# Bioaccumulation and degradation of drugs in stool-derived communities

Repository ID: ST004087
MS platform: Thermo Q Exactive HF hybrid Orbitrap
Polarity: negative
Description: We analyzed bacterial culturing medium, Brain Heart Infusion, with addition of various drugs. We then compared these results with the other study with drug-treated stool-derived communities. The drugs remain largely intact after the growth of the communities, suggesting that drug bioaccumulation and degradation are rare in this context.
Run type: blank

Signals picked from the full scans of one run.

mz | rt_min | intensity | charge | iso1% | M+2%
307.9347 | 3.61 | 2.2e4 | - | - | -
121.0287 | 3.61 | 2.6e5 | - | - | -
124.9542 | 3.61 | 3.2e4 | - | - | -
173.0813 | 3.61 | 2.8e4 | - | - | -
367.9064 | 3.61 | 2.4e4 | - | - | -
140.0345 | 3.61 | 2.3e4 | - | - | -
210.9160 | 3.61 | 2.2e4 | - | - | -
292.8963 | 3.61 | 2.2e4 | - | - | -
146.9978 | 3.61 | 2.1e4 | - | - | -
287.0129 | 3.61 | 2.0e4 | - | - | -
118.9261 | 3.62 | 1.2e5 | - | - | -
101.9405 | 3.62 | 3.4e4 | - | - | -
143.9149 | 3.62 | 2.9e4 | - | - | -
173.9300 | 3.62 | 2.3e4 | - | - | -
214.8590 | 3.62 | 3.1e4 | - | - | -
178.9028 | 3.62 | 2.8e4 | - | - | -
226.9271 | 3.62 | 2.5e4 | - | - | -
191.0233 | 3.62 | 2.3e4 | - | - | -
151.0506 | 3.62 | 2.0e4 | - | - | -
581.5264 | 3.63 | 3.5e4 | - | - | -
296.8199 | 3.63 | 3.1e4 | - | - | -
216.9279 | 3.63 | 2.4e4 | - | - | -
185.9108 | 3.63 | 2.2e4 | - | - | -
122.0320 | 3.64 | 2.5e4 | - | - | -
331.0223 | 3.64 | 2.5e4 | - | - | -
352.9196 | 3.64 | 2.3e4 | - | - | -
146.9322 | 3.64 | 2.3e4 | - | - | -
90.9865 | 3.64 | 8.9e4 | - | - | -
115.8966 | 3.64 | 4.5e4 | - | - | -
149.0070 | 3.64 | 2.6e4 | - | - | -
221.0041 | 3.64 | 2.5e4 | - | - | -
234.1578 | 3.64 | 2.4e4 | - | - | -
626.5480 | 3.64 | 2.3e4 | - | - | -
148.9181 | 3.64 | 6.7e4 | - | - | -
91.0196 | 3.64 | 5.6e4 | - | - | -
146.0241 | 3.64 | 2.8e4 | - | - | -
133.0135 | 3.64 | 2.0e4 | - | - | -
396.8911 | 3.65 | 3.1e4 | - | - | -
198.9662 | 3.65 | 2.7e4 | - | - | -
310.8872 | 3.65 | 2.1e4 | - | - | -
